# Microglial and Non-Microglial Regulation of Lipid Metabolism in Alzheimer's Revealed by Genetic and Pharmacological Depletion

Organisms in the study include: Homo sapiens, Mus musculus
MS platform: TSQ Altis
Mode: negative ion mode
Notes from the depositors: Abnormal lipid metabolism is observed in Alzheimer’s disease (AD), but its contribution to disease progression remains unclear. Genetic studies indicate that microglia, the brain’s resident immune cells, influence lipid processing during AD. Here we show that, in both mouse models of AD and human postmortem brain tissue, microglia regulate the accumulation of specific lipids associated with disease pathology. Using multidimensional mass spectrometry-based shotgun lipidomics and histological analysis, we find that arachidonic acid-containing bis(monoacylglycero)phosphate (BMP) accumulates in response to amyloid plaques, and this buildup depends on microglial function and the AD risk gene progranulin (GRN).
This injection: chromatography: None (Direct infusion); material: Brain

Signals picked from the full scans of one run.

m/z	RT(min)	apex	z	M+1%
609.6	0.59	6.7e4	-	-
654.7	0.59	6.2e4	-	-
995.2	0.59	6.0e4	-	-
640.4	0.59	5.7e4	-	-
981.9	0.59	4.3e4	-	-
988.7	0.59	4.3e4	-	-
820.5	0.60	1.4e5	-	-
803.5	0.60	9.3e4	-	-
676.7	0.60	8.5e4	-	-
636.0	0.60	7.9e4	-	-
712.6	0.60	7.5e4	-	-
691.0	0.60	7.5e4	-	-
682.8	0.60	7.5e4	-	-
665.7	0.60	7.3e4	-	-
653.2	0.60	7.2e4	-	-
639.4	0.60	7.1e4	-	-
922.1	0.60	6.9e4	-	-
705.9	0.60	6.7e4	-	-
923.7	0.60	6.6e4	-	-
913.0	0.60	6.3e4	1	85
914.8	0.60	6.2e4	-	-
976.1	0.60	6.2e4	-	-
706.5	0.60	5.8e4	-	-
940.1	0.60	5.7e4	-	-
720.7	0.61	1.1e5	-	-
676.3	0.61	1.1e5	-	-
825.4	0.61	8.3e4	-	-
961.8	0.61	5.0e4	-	-
723.1	0.63	1.1e5	-	-
830.4	0.63	1.0e5	-	-
870.5	0.63	9.5e4	-	-
987.0	0.63	7.9e4	-	-
757.3	0.63	7.3e4	-	-
673.8	0.63	7.2e4	-	-
669.7	0.63	7.0e4	-	-
880.0	0.63	6.9e4	-	-
633.2	0.63	6.6e4	-	-
711.9	0.63	6.3e4	-	-
785.4	0.63	6.1e4	-	-
939.0	0.63	5.4e4	-	-
910.8	0.63	5.2e4	-	-
976.6	0.63	4.4e4	-	-
975.7	0.63	4.3e4	-	-
620.2	0.64	7.3e4	-	-
652.4	0.64	6.0e4	-	-
607.5	0.64	5.9e4	-	-
983.6	0.64	4.9e4	-	-
889.0	0.65	1.2e5	-	-
632.4	0.65	9.1e4	-	-
652.0	0.65	7.6e4	-	-
629.0	0.65	6.9e4	-	-
877.8	0.65	6.9e4	-	-
630.1	0.65	6.6e4	-	-
932.9	0.65	6.6e4	-	-
992.9	0.65	4.2e4	-	-
786.7	0.67	1.5e5	-	-
725.1	0.67	9.9e4	-	-
861.8	0.67	9.0e4	-	-
714.5	0.67	8.2e4	-	-
732.9	0.67	7.8e4	-	-
641.7	0.67	7.4e4	-	-
901.7	0.67	6.9e4	-	-
940.9	0.67	6.8e4	-	-
948.3	0.67	6.4e4	-	-
650.6	0.67	6.2e4	-	-
985.5	0.67	5.5e4	-	-
696.1	0.67	5.2e4	-	-
996.1	0.67	5.0e4	-	-
966.0	0.67	4.2e4	-	-
754.0	0.68	1.3e5	-	-
782.6	0.68	1.2e5	-	-
760.0	0.68	8.1e4	-	-
868.1	0.68	7.6e4	-	-
635.4	0.68	7.4e4	-	-
827.8	0.68	6.9e4	-	-
929.2	0.68	6.2e4	-	-
715.0	0.68	6.0e4	-	-
643.9	0.68	4.4e4	-	-
961.0	0.68	4.3e4	-	-
963.7	0.68	4.0e4	-	-
877.3	0.69	8.2e4	-	-
644.7	0.69	7.8e4	-	-
714.1	0.69	7.7e4	-	-
998.6	0.69	5.9e4	-	-
923.0	0.69	5.7e4	-	-
929.8	0.69	5.6e4	-	-
987.7	0.69	5.4e4	-	-
951.3	0.69	4.8e4	-	-
954.0	0.69	4.7e4	-	-
948.8	0.69	4.6e4	-	-
994.2	0.69	3.4e4	-	-
779.5	0.71	1.5e5	-	-
739.8	0.71	9.1e4	-	-
666.4	0.71	7.5e4	-	-
761.7	0.71	6.7e4	-	-
743.8	0.71	6.7e4	-	-
611.4	0.71	6.3e4	-	-
870.1	0.71	5.9e4	-	-
940.0	0.71	5.4e4	-	-
943.3	0.71	4.8e4	-	-
996.8	0.71	4.0e4	-	-
902.5	0.72	8.3e4	-	-
651.5	0.72	7.8e4	-	-
965.7	0.72	7.5e4	-	-
668.2	0.72	6.8e4	-	-
697.0	0.72	6.4e4	-	-
653.4	0.72	5.8e4	-	-
944.0	0.72	5.2e4	-	-
917.7	0.72	4.3e4	-	-
950.1	0.72	4.1e4	-	-
689.3	0.73	7.8e4	-	-
705.5	0.73	7.5e4	-	-
672.5	0.73	6.2e4	-	-
953.4	0.73	5.9e4	-	-
968.9	0.73	4.6e4	-	-
816.8	0.75	1.2e5	-	-
602.5	0.75	1.0e5	-	-
908.1	0.75	8.7e4	-	-
616.7	0.75	6.5e4	-	-
964.1	0.75	5.3e4	1	94
754.6	0.76	1.4e5	-	-
883.3	0.76	9.6e4	-	-
723.9	0.76	8.4e4	-	-
626.3	0.76	7.7e4	-	-
802.2	0.76	7.4e4	-	-
610.1	0.76	6.7e4	-	-
960.5	0.76	6.3e4	-	-
657.0	0.76	6.2e4	-	-
636.6	0.76	5.7e4	-	-
654.8	0.76	5.5e4	-	-
990.4	0.76	5.1e4	-	-
859.8	0.76	4.3e4	-	-
999.7	0.76	2.6e4	-	-
839.8	0.78	1.2e5	-	-
805.7	0.78	1.0e5	-	-
874.6	0.78	8.2e4	-	-
895.1	0.78	6.7e4	1	82
927.5	0.78	6.5e4	-	-
830.1	0.78	6.5e4	-	-
949.3	0.78	5.7e4	-	-
915.3	0.78	5.6e4	-	-
994.9	0.78	5.2e4	-	-
974.8	0.78	3.7e4	-	-
671.8	0.79	1.0e5	-	-
780.4	0.79	9.5e4	-	-
862.3	0.79	9.2e4	-	-
656.1	0.79	6.5e4	-	-
646.3	0.79	6.3e4	-	-
782.3	0.80	1.0e5	-	-
707.0	0.80	7.4e4	-	-
901.3	0.80	5.9e4	-	-
673.6	0.80	5.5e4	-	-
983.4	0.80	4.6e4	-	-
999.1	0.80	4.3e4	-	-
619.2	0.82	6.8e4	-	-
969.9	0.82	6.5e4	-	-
638.6	0.82	6.2e4	-	-
715.2	0.82	5.9e4	-	-
744.9	0.83	1.1e5	-	-
961.0	0.83	8.5e4	-	-
801.0	0.83	7.4e4	-	-
621.0	0.83	7.3e4	-	-
903.0	0.83	6.5e4	-	-
690.6	0.83	6.4e4	-	-
703.6	0.83	6.4e4	-	-
945.8	0.83	5.4e4	-	-
668.6	0.84	1.0e5	-	-
632.9	0.84	1.0e5	-	-
695.2	0.84	8.6e4	-	-
972.4	0.84	7.2e4	-	-
725.9	0.84	6.9e4	-	-
828.7	0.84	6.9e4	-	-
996.4	0.84	6.1e4	1	77
999.4	0.84	4.7e4	-	-
899.0	0.84	3.3e4	-	-
733.2	0.86	9.6e4	-	-
761.7	0.86	7.8e4	-	-
681.0	0.86	7.6e4	-	-
922.2	0.86	6.7e4	-	-
948.4	0.86	6.2e4	-	-
978.6	0.86	5.8e4	-	-
815.2	0.87	1.1e5	-	-
602.1	0.87	1.1e5	-	-
699.9	0.87	1.1e5	-	-
742.9	0.87	8.9e4	-	-
615.0	0.87	7.8e4	-	-
973.0	0.87	6.2e4	-	-
893.4	0.87	6.2e4	-	-
974.4	0.87	5.8e4	-	-
995.5	0.87	4.9e4	-	-
951.7	0.87	3.9e4	-	-
645.2	0.88	5.8e4	-	-
667.9	0.88	5.7e4	-	-
759.5	0.90	7.8e4	-	-
934.5	0.90	5.7e4	-	-
935.7	0.90	5.6e4	-	-
620.2	0.90	5.4e4	-	-
903.9	0.90	4.1e4	-	-
784.0	0.91	1.1e5	-	-
637.7	0.91	6.4e4	-	-
847.2	0.92	1.1e5	-	-
997.6	0.92	4.3e4	-	-
956.4	0.92	3.9e4	-	-
738.9	0.94	1.1e5	-	-
645.8	0.94	7.1e4	-	-
950.0	0.94	5.4e4	-	-
